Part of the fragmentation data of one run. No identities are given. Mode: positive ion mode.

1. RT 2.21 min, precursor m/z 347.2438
# > 50 %
185.080
# 20–50 %
123.043 / 130.006 / 153.048 / 154.062 / 175.035 / 264.095 / 268.065 / 285.160
# 5–20 %
95.014 / 96.017 / 107.068 / 125.060 / 133.078 / 134.046 / 153.068 / 170.055 / 186.085 / 187.093 / 220.992 / 256.920 / 288.213

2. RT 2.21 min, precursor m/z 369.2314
# > 50 %
105.069 / 149.017 / 167.084 / 194.942 / 205.050 / 205.147 / 337.204 / 367.102
# 20–50 %
192.983 / 367.144

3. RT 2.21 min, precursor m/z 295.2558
# > 50 %
134.971 / 160.132 / 293.241
# 20–50 %
132.972 / 136.079 / 146.092 / 177.105 / 193.118 / 199.073 / 202.057 / 222.189 / 233.105 / 235.053 / 251.072 / 257.253
# 5–20 %
147.940 / 213.057 / 214.920 / 239.051

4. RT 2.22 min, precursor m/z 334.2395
# > 50 %
137.058 / 167.067
# 20–50 %
122.034 / 200.079 / 212.969 / 242.104 / 259.068 / 267.050 / 279.027 / 293.238 / 293.677 / 315.113
# 5–20 %
130.069 / 235.062 / 247.998 / 296.707 / 319.185

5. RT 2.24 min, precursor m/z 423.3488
# > 50 %
139.045 / 167.089 / 183.092 / 205.946 / 219.751 / 251.085 / 256.117 / 265.128 / 357.091 / 363.929 / 370.124 / 376.070 / 384.183 / 405.173
# 20–50 %
291.085
# 5–20 %
267.869

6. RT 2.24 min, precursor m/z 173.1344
# > 50 %
97.062 / 111.081 / 113.941 / 115.039 / 130.879 / 132.102 / 157.088 / 171.103

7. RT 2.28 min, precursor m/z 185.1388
# > 50 %
141.958 / 153.054
# 20–50 %
97.969 / 111.043 / 112.989 / 116.996 / 123.082 / 123.111 / 125.098 / 127.963 / 136.141 / 139.041 / 144.959 / 145.103 / 145.926 / 151.076 / 169.086 / 170.016 / 170.060 / 175.106 / 183.073 / 183.103

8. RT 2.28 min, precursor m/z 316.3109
# > 50 %
181.051 / 209.078 / 255.115
# 20–50 %
91.050 / 102.088 / 139.033 / 141.051 / 148.051 / 152.054 / 169.068 / 175.077 / 187.109 / 191.028 / 194.053 / 201.046 / 211.063 / 220.026 / 221.078 / 227.087 / 227.182 / 263.092 / 282.107

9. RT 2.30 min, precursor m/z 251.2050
# > 50 %
117.934 / 119.084 / 122.027 / 129.917 / 136.076 / 168.024 / 178.080 / 183.078 / 193.079 / 207.029 / 208.940 / 213.196 / 223.097
# 20–50 %
124.997 / 130.099 / 234.117 / 249.158

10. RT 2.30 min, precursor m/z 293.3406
# > 50 %
100.991 / 135.022 / 160.135 / 195.075 / 201.187 / 217.075 / 223.011 / 223.049 / 233.138 / 236.015 / 237.074 / 239.051 / 257.136 / 275.088
# 20–50 %
112.106 / 219.108 / 259.077 / 278.057 / 291.098 / 291.152 / 291.217
# 5–20 %
260.077

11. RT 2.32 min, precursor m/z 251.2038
# > 50 %
123.078 / 127.122 / 147.045 / 153.127 / 156.976 / 165.086 / 180.882 / 186.049 / 196.891 / 204.076 / 206.988 / 207.060 / 215.924 / 218.066 / 223.096 / 223.132 / 226.052 / 227.133 / 249.044 / 249.123 / 249.151
# 20–50 %
228.064

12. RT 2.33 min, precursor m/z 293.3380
# > 50 %
142.128 / 160.082 / 160.132 / 219.022 / 241.911 / 255.085 / 261.130 / 290.127
# 20–50 %
134.969 / 135.077 / 140.107 / 178.027 / 202.116 / 217.098 / 235.092 / 242.181 / 250.980 / 263.051 / 273.220 / 278.116 / 291.145

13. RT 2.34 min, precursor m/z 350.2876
# > 50 %
110.975 / 127.043 / 134.080 / 149.057 / 155.037 / 170.995 / 185.078 / 186.087 / 189.959 / 211.077 / 223.040 / 249.070 / 256.151 / 258.113 / 268.067 / 283.100 / 311.133 / 331.078 / 339.084 / 341.684 / 348.225 / 348.745

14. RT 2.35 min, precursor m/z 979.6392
# > 50 %
501.158
# 20–50 %
502.165
# 5–20 %
185.089 / 206.047 / 227.102 / 295.042 / 396.989 / 405.371 / 411.484 / 493.361 / 496.203 / 506.316 / 562.937 / 603.134 / 630.177 / 637.547 / 718.030 / 726.603 / 745.841 / 758.738 / 846.639 / 922.007

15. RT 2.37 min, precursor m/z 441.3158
# > 50 %
122.042 / 127.108 / 136.073 / 145.121 / 239.067 / 243.079 / 248.812 / 255.158 / 283.769 / 335.021 / 345.201 / 349.087 / 354.098 / 363.935 / 365.200 / 401.287 / 430.274 / 439.153 / 439.191
# 20–50 %
163.107 / 384.196
# 5–20 %
148.128

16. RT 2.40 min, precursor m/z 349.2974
# > 50 %
97.970 / 111.082 / 128.061 / 143.019 / 166.914 / 167.088 / 170.054 / 181.002 / 185.078 / 186.084 / 261.079 / 267.106 / 283.066 / 298.013 / 303.219 / 311.122 / 347.201
# 20–50 %
303.122 / 305.093 / 331.219 / 344.374

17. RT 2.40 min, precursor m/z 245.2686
# > 50 %
142.964 / 203.101 / 211.135
# 20–50 %
108.995 / 127.070 / 134.078 / 137.092 / 149.060 / 153.044 / 180.967 / 183.094 / 188.122 / 189.117 / 196.977 / 197.131 / 207.137 / 213.096 / 227.176 / 228.954 / 229.207 / 235.831 / 243.222

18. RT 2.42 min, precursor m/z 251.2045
# > 50 %
76.050 / 105.073 / 117.054 / 125.168 / 141.098 / 157.073 / 177.107 / 196.213 / 197.892 / 198.985 / 199.030 / 209.121 / 211.143 / 221.029 / 221.086 / 232.075 / 233.079 / 234.144 / 234.168 / 244.114 / 249.142 / 249.186

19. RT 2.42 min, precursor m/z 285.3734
# > 50 %
121.103 / 133.036 / 225.116 / 237.015 / 246.107 / 265.133 / 283.150
# 20–50 %
115.035 / 115.049 / 167.150 / 209.115 / 211.100 / 215.079 / 226.995 / 249.147 / 261.089 / 283.112
# 5–20 %
159.134 / 184.078 / 239.743

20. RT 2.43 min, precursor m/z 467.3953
# > 50 %
99.043 / 113.071 / 120.083 / 207.137 / 209.112 / 212.104 / 217.981 / 267.077 / 281.081 / 282.173 / 329.100 / 333.748 / 363.078 / 375.159 / 375.301 / 378.098 / 385.938 / 405.136 / 405.164 / 444.231 / 447.033 / 459.923

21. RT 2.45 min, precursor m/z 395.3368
# > 50 %
393.209
# 20–50 %
130.067 / 167.882 / 180.978 / 188.961 / 213.157 / 233.903 / 234.089 / 274.115 / 291.083 / 298.219 / 331.179 / 334.963 / 335.102 / 375.201
# 5–20 %
120.076 / 121.042 / 153.019 / 187.953 / 209.109 / 337.163 / 354.019

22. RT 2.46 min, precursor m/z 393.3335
# > 50 %
116.961 / 129.108 / 149.018 / 155.128 / 165.052 / 186.119 / 195.113 / 200.179 / 201.002 / 205.091 / 209.075 / 213.168 / 251.121 / 268.728 / 270.090 / 290.150 / 297.724 / 300.115 / 303.059 / 332.265 / 354.075 / 374.164

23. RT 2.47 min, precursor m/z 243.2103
# > 50 %
144.101 / 223.042 / 241.138
# 20–50 %
86.102 / 123.080 / 129.948 / 132.098 / 133.102 / 151.105 / 174.087 / 181.083 / 183.095 / 189.059 / 197.123 / 198.126 / 203.141 / 207.102 / 211.128 / 217.123 / 225.127 / 233.085 / 241.098

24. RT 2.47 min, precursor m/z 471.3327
# > 50 %
109.067 / 215.041 / 269.136 / 381.031 / 413.259 / 469.169
# 20–50 %
140.083 / 147.074 / 215.064 / 317.947 / 319.200 / 323.220 / 357.069 / 358.134 / 409.170 / 411.185 / 424.313 / 439.228 / 445.959 / 469.224 / 469.255 / 471.327

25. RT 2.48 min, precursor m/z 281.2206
# > 50 %
91.057 / 115.056 / 120.080 / 135.070 / 166.096 / 241.023 / 246.145 / 256.096 / 279.120
# 20–50 %
105.067 / 117.086 / 122.042 / 140.916 / 163.153 / 181.165 / 197.125 / 211.828 / 221.121 / 248.234 / 250.031 / 262.095 / 265.141

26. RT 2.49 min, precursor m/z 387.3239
# > 50 %
207.139 / 371.224
# 20–50 %
123.079 / 133.085 / 135.121 / 136.919 / 140.001 / 149.091 / 161.128 / 177.106 / 183.015 / 206.144 / 208.139 / 219.139 / 225.080 / 225.145 / 298.057 / 311.216 / 316.277 / 353.147 / 372.218 / 374.329

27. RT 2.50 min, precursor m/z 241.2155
# > 50 %
117.088 / 121.864 / 132.889 / 137.059 / 170.974 / 181.039 / 181.082 / 197.122 / 207.136 / 225.184 / 239.084 / 239.114 / 239.136 / 239.237
# 20–50 %
158.983 / 225.145

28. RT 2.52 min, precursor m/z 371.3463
# > 50 %
133.083 / 177.114
# 20–50 %
90.947 / 109.065 / 151.048 / 167.070 / 173.015 / 178.119 / 181.052 / 197.125 / 199.074 / 222.116 / 222.142 / 241.094 / 253.120 / 255.103 / 266.167 / 283.169 / 290.875 / 310.135 / 313.132 / 328.237

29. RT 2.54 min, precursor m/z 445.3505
# > 50 %
265.143
# 20–50 %
266.145
# 5–20 %
133.085 / 148.079 / 159.078 / 159.119 / 175.080 / 195.124 / 217.121 / 247.132 / 248.132 / 265.093 / 267.151 / 316.083 / 363.672 / 431.914 / 443.234
# ≤ 5 %
121.029 / 161.097 / 247.172 / 373.001 / 405.150

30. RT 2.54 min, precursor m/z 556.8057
# > 50 %
199.948 / 221.091 / 257.007 / 291.133 / 305.099 / 343.856 / 347.142 / 373.202 / 377.157 / 449.264 / 551.278 / 553.528
# 20–50 %
193.081 / 243.165 / 244.128 / 359.197 / 369.211 / 376.805 / 378.212 / 383.217 / 466.221 / 518.989

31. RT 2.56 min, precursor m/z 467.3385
# > 50 %
98.971 / 110.067 / 179.087 / 221.079 / 242.109 / 268.164 / 293.171 / 301.796 / 329.063 / 333.147 / 354.026 / 372.104 / 373.141 / 377.973 / 385.242 / 402.938 / 420.106
# 20–50 %
319.962 / 378.862 / 435.067 / 449.146 / 451.033

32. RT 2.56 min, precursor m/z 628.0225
# > 50 %
137.055 / 183.155 / 187.114 / 236.130 / 298.163 / 309.071 / 333.678 / 352.160 / 357.231 / 359.061 / 391.958 / 402.695 / 411.718 / 432.742 / 461.746 / 477.177 / 481.232 / 555.341 / 569.110 / 577.290 / 625.279 / 625.778

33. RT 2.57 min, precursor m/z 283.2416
# > 50 %
251.082 / 281.135
# 20–50 %
97.102 / 120.093 / 123.073 / 139.112 / 150.067 / 156.109 / 175.033 / 186.154 / 191.147 / 193.993 / 194.197 / 201.047 / 209.023 / 211.090 / 219.137 / 223.093 / 239.041 / 244.234 / 251.121 / 265.140

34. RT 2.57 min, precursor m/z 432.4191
# > 50 %
415.250
# 20–50 %
163.069 / 177.118 / 182.074 / 229.101 / 323.173 / 417.262 / 425.175 / 428.863
# 5–20 %
133.081 / 176.099 / 219.098 / 229.996 / 317.195 / 328.194 / 395.242 / 405.142 / 413.954 / 416.244 / 417.012 / 424.202 / 430.244

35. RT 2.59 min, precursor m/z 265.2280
# > 50 %
138.065 / 173.093 / 183.948 / 213.107 / 224.817 / 248.165
# 20–50 %
76.922 / 128.068 / 142.080 / 146.107 / 147.042 / 156.093 / 187.108 / 231.138 / 263.195
# 5–20 %
185.012 / 207.105 / 263.159

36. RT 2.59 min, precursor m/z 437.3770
# > 50 %
105.038 / 110.067 / 129.108 / 133.095 / 173.093 / 180.218 / 203.078 / 205.091 / 210.126 / 226.125 / 244.134 / 253.108 / 269.051 / 299.150 / 339.857 / 352.149 / 362.216 / 400.987 / 418.178 / 422.785 / 431.231 / 434.975

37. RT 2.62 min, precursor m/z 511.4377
# > 50 %
132.078 / 163.076 / 172.986 / 211.058 / 238.966 / 244.974 / 274.167 / 295.068 / 307.122 / 307.903 / 315.120 / 353.079 / 371.945 / 389.129 / 401.047 / 402.750 / 408.183 / 436.175 / 477.237 / 477.319 / 494.753 / 509.746

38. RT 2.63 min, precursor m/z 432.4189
# > 50 %
415.254
# 5–20 %
128.000 / 130.998 / 133.093 / 133.111 / 177.109 / 185.053 / 195.121 / 221.136 / 265.174 / 283.018 / 297.071 / 303.198 / 316.093 / 336.943 / 397.215 / 415.039 / 416.097 / 416.155 / 416.257 / 424.994 / 429.844

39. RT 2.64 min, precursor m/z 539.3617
# > 50 %
207.074 / 209.114 / 234.088 / 243.162 / 268.161 / 281.133 / 291.079 / 295.103 / 297.123 / 313.086 / 321.166 / 390.135 / 393.207 / 410.011 / 451.202 / 463.188 / 481.127 / 491.334 / 510.151 / 536.166 / 537.233 / 537.277

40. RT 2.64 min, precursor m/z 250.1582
# > 50 %
149.011 / 189.125 / 221.073 / 223.099 / 250.156
# 20–50 %
170.109 / 187.094 / 231.907 / 233.951
# 5–20 %
76.972 / 231.938 / 232.080

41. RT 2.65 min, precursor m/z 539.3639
# > 50 %
129.921 / 163.074 / 193.086 / 205.079 / 212.071 / 228.908 / 245.112 / 283.145 / 293.143 / 306.097 / 324.111 / 327.246 / 348.152 / 354.959 / 357.227 / 408.236 / 416.252 / 475.218 / 513.130 / 532.311 / 535.833 / 537.236

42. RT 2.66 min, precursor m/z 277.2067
# > 50 %
120.081
# 20–50 %
103.053 / 108.897 / 116.963 / 136.064 / 159.096 / 162.833 / 166.084 / 187.124 / 193.205 / 202.084 / 205.128 / 216.195 / 222.080 / 222.110 / 223.142 / 231.114 / 234.999 / 241.162 / 257.077 / 258.118 / 275.070

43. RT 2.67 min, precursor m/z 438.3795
# > 50 %
103.942 / 133.093 / 142.083 / 195.015 / 203.146 / 221.064 / 258.099 / 283.152 / 298.820 / 306.954 / 348.127 / 359.223 / 363.835 / 378.189 / 387.228 / 389.118 / 413.212 / 418.215 / 419.853 / 423.158 / 434.104 / 435.469

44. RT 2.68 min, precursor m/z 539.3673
# > 50 %
146.810 / 175.070 / 181.052 / 193.089 / 214.107 / 243.109 / 253.079 / 279.111 / 280.152 / 296.152 / 303.131 / 303.238 / 453.008 / 463.954 / 477.128 / 484.567 / 498.486 / 526.372 / 529.289 / 532.797 / 537.169 / 537.709

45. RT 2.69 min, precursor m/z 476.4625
# > 50 %
459.279 / 460.283
# 20–50 %
133.088 / 163.053 / 191.028 / 203.143 / 239.151 / 257.153 / 271.107 / 343.103 / 364.161 / 415.269 / 417.254 / 418.170 / 441.285
# 5–20 %
133.053 / 177.115 / 287.073 / 382.115 / 399.163 / 435.186 / 457.244

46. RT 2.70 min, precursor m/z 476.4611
# > 50 %
459.276
# 20–50 %
460.287
# 5–20 %
133.085 / 134.087 / 177.112 / 202.013 / 221.137 / 233.047 / 256.959 / 265.083 / 327.205 / 344.047 / 373.189 / 384.042 / 385.248 / 391.125 / 431.863 / 451.213 / 453.745 / 458.739 / 461.294 / 474.839

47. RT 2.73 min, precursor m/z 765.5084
# > 50 %
120.080 / 209.076 / 247.065 / 249.105 / 255.058 / 266.107 / 274.011 / 293.095 / 298.152 / 332.151 / 342.137 / 420.178 / 425.050 / 440.135 / 472.340 / 515.209 / 520.085 / 587.926 / 596.152 / 597.149 / 677.052 / 682.209

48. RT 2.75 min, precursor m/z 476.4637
# > 50 %
459.280
# 20–50 %
415.246 / 460.283
# 5–20 %
133.083 / 145.062 / 166.840 / 177.112 / 195.098 / 213.132 / 225.081 / 265.148 / 267.186 / 270.242 / 279.140 / 304.097 / 305.063 / 356.000 / 371.219 / 385.224 / 422.158 / 429.075 / 459.348

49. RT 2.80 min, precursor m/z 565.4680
# > 50 %
563.134
# 20–50 %
157.051 / 187.069 / 197.051 / 208.021 / 222.079 / 232.130 / 237.108 / 262.138 / 266.009 / 266.093 / 279.120 / 325.105 / 328.094 / 359.145 / 393.137 / 431.163 / 443.007 / 498.751 / 503.343 / 529.250 / 563.199

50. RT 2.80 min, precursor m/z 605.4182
# > 50 %
98.971 / 162.043 / 211.109 / 234.108 / 249.123 / 250.123 / 293.125 / 300.040 / 301.037 / 384.700 / 453.120 / 473.053 / 517.065 / 532.308 / 553.164 / 571.810 / 581.803 / 587.331 / 596.287 / 602.572 / 602.791 / 603.881

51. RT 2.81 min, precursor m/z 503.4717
# > 50 %
133.084 / 177.111 / 371.224
# 20–50 %
94.101 / 110.068 / 130.065 / 131.068 / 136.074 / 182.046 / 190.083 / 207.104 / 221.139 / 227.131 / 272.083 / 299.072 / 303.121 / 307.151 / 310.207 / 355.166 / 397.148 / 431.150 / 501.213

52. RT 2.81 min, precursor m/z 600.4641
# > 50 %
249.114 / 267.118
# 20–50 %
167.074 / 215.138 / 234.111 / 251.135 / 268.123 / 291.356 / 293.108 / 295.200 / 323.149 / 353.178 / 412.046 / 420.136 / 429.124 / 484.106 / 488.155 / 545.096 / 594.553
# 5–20 %
147.075 / 184.106 / 437.175

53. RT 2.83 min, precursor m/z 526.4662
# > 50 %
181.049 / 185.082
# 20–50 %
137.060 / 140.066 / 151.042 / 153.054 / 154.063 / 158.068 / 159.081 / 181.066 / 199.056 / 219.104 / 223.011 / 229.111 / 234.090 / 240.120 / 283.143 / 296.161 / 297.824 / 313.087 / 386.063 / 522.709

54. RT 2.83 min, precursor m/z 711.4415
# > 50 %
130.083 / 133.067 / 220.034 / 240.117 / 302.087 / 320.126 / 326.107 / 329.049 / 331.070 / 345.194 / 352.097 / 389.123 / 430.844 / 521.136 / 577.138 / 584.839 / 598.616 / 614.317 / 627.158 / 679.931 / 695.404 / 709.012

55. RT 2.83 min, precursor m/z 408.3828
# > 50 %
229.177 / 273.082 / 322.706 / 386.266 / 391.143 / 391.234 / 391.285 / 406.253
# 20–50 %
113.034 / 116.107 / 130.995 / 166.093 / 193.052 / 193.982 / 221.089 / 227.926 / 264.929 / 279.109 / 321.210 / 348.203 / 349.068
# 5–20 %
119.979

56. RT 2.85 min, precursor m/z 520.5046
# > 50 %
503.307
# 20–50 %
135.076 / 135.099 / 174.067 / 177.111 / 219.107 / 220.096 / 353.209 / 485.301 / 491.299 / 504.304 / 506.311
# 5–20 %
131.070 / 258.047 / 265.165 / 280.918 / 315.165 / 403.203 / 415.256 / 444.109 / 479.105 / 503.419

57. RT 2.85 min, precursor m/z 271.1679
# > 50 %
109.956 / 150.129 / 153.054 / 159.078 / 167.084 / 168.058 / 177.013 / 181.067 / 187.987 / 209.114 / 226.043 / 230.158 / 246.039 / 255.124 / 269.170
# 20–50 %
185.069

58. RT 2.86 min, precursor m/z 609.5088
# > 50 %
173.197 / 181.046 / 183.060 / 192.983 / 220.879 / 249.123 / 291.733 / 297.083 / 323.117 / 324.023 / 332.143 / 351.150 / 435.167 / 477.164 / 483.501 / 504.683 / 527.301 / 531.348 / 562.313 / 593.341 / 607.162
# 20–50 %
401.072

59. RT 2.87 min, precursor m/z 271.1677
# > 50 %
86.936 / 100.005 / 109.104 / 135.004 / 146.998 / 154.085 / 158.962 / 159.138 / 160.131 / 176.999 / 203.066 / 211.077 / 213.106 / 213.147 / 217.125 / 219.094 / 225.039 / 226.034 / 234.130 / 239.076 / 253.120 / 269.162

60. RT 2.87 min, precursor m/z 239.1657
# > 50 %
120.079 / 192.096
# 20–50 %
91.030 / 97.028 / 122.083 / 133.085 / 158.073 / 163.067 / 166.088 / 167.072 / 167.090 / 170.975 / 173.008 / 181.086 / 193.099 / 196.147 / 197.062 / 210.234 / 237.098 / 237.221
# 5–20 %
158.960

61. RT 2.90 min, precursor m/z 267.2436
# > 50 %
249.111 / 265.098 / 265.139
# 20–50 %
103.056 / 119.042 / 133.046 / 141.071 / 156.966 / 158.050 / 158.105 / 175.040 / 175.079 / 180.145 / 201.950 / 204.082 / 209.117 / 224.091 / 225.150 / 233.150 / 247.129 / 251.131 / 265.250

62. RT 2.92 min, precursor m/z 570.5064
# > 50 %
110.027 / 181.048 / 198.251 / 199.092 / 205.081 / 216.129 / 244.089 / 249.108 / 255.063 / 267.123 / 283.149 / 297.117 / 323.149 / 327.960 / 393.149 / 397.140 / 420.103 / 452.095 / 453.925 / 474.248 / 474.825 / 490.880

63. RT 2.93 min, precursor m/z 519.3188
# > 50 %
124.068 / 154.090 / 161.097 / 178.134 / 181.081 / 200.085 / 205.047 / 225.117 / 238.144 / 265.101 / 279.153 / 304.090 / 340.177 / 354.068 / 355.868 / 372.147 / 394.041 / 429.730 / 432.126 / 514.950 / 516.260 / 516.785

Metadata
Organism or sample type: Homo sapiens
Mass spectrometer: maXis
Material: skin swab
Method: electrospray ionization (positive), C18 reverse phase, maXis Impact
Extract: ethanol-water (1:1)
Clinical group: healthy
Study: 3D molecular analysis of skin surface -man -Woman. MS/MS Data
Repository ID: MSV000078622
